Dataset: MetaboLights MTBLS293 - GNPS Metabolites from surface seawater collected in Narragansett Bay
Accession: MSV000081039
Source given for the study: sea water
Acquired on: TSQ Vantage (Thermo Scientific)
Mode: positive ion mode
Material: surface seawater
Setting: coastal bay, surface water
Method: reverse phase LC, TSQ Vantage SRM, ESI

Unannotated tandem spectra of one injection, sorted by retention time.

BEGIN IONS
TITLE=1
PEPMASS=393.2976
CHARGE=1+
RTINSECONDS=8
122.833 40
199.038 214
230.793 334
264.271 340
266.126 110
281.309 999
282.115 149
286.970 91
321.117 157
352.108 303
374.853 427
END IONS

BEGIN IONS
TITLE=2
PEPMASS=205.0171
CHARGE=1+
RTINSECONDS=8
90.889 53
121.018 83
121.996 126
133.048 74
135.076 98
145.031 76
146.971 138
148.923 137
158.935 471
160.901 344
162.008 92
163.076 259
163.999 874
176.186 195
177.003 343
184.061 856
184.908 70
187.094 999
188.151 187
189.216 80
192.851 332
193.999 65
END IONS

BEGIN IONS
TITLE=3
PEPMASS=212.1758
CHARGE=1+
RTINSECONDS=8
94.002 30
111.063 35
115.957 25
117.994 36
124.163 56
130.051 60
141.106 31
147.991 37
152.037 27
165.881 71
167.885 34
170.072 504
170.859 999
172.011 26
176.216 61
190.988 93
194.120 550
195.107 112
200.194 53
END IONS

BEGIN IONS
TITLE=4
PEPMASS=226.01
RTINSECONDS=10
100.102 53
145.935 22
155.129 21
166.190 28
167.204 28
170.134 39
180.215 22
183.952 49
184.882 999
185.985 21
189.053 27
197.066 49
198.079 60
208.146 124
217.103 34
226.010 248
END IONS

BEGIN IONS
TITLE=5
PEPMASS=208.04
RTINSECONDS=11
135.971 36
144.868 25
148.974 96
152.148 78
153.180 27
161.035 23
163.040 87
164.105 57
166.870 999
181.183 53
184.883 265
190.134 165
190.959 61
END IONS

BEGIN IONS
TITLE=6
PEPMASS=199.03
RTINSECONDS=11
67.027 91
71.957 70
78.982 92
81.022 239
83.074 375
86.001 72
92.951 166
94.911 189
96.970 397
97.941 62
100.016 101
106.988 293
110.895 168
114.014 109
121.019 276
128.008 117
135.016 62
157.034 84
157.876 999
163.076 71
180.074 76
181.120 224
END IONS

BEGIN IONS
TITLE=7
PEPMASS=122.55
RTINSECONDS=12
63.958 63
79.030 55
80.014 114
80.994 294
81.971 218
88.065 249
93.947 40
101.958 893
104.044 999
105.000 22
106.921 150
END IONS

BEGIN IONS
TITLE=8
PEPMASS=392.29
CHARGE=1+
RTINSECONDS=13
148.901 999
149.939 699
166.941 489
167.930 146
260.711 73
261.754 312
279.018 171
279.933 363
311.914 56
345.937 54
347.930 32
350.434 67
350.946 44
END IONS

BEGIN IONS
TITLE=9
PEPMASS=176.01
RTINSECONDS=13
114.989 22
118.840 48
129.841 114
131.153 25
131.938 91
132.993 61
134.914 326
141.952 31
147.876 26
157.106 36
158.017 999
163.946 23
END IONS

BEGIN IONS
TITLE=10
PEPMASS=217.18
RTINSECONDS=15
80.896 44
110.975 85
124.061 49
127.170 105
129.031 123
130.113 85
143.018 59
145.149 87
147.110 180
154.964 422
157.108 61
161.073 66
170.833 254
172.955 706
175.061 243
175.878 569
180.836 97
185.020 309
188.965 400
194.045 144
198.969 999
200.769 70
END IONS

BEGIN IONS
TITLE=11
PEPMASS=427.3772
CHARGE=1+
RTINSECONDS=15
128.898 381
147.071 40
268.305 102
268.997 999
287.070 592
336.785 25
359.150 35
371.333 46
380.978 42
385.739 66
386.696 36
409.049 74
END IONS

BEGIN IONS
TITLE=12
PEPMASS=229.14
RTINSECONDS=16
83.044 38
110.904 41
129.064 230
141.100 30
146.888 395
150.994 46
184.954 21
186.959 117
187.965 297
193.173 116
201.170 37
211.020 999
END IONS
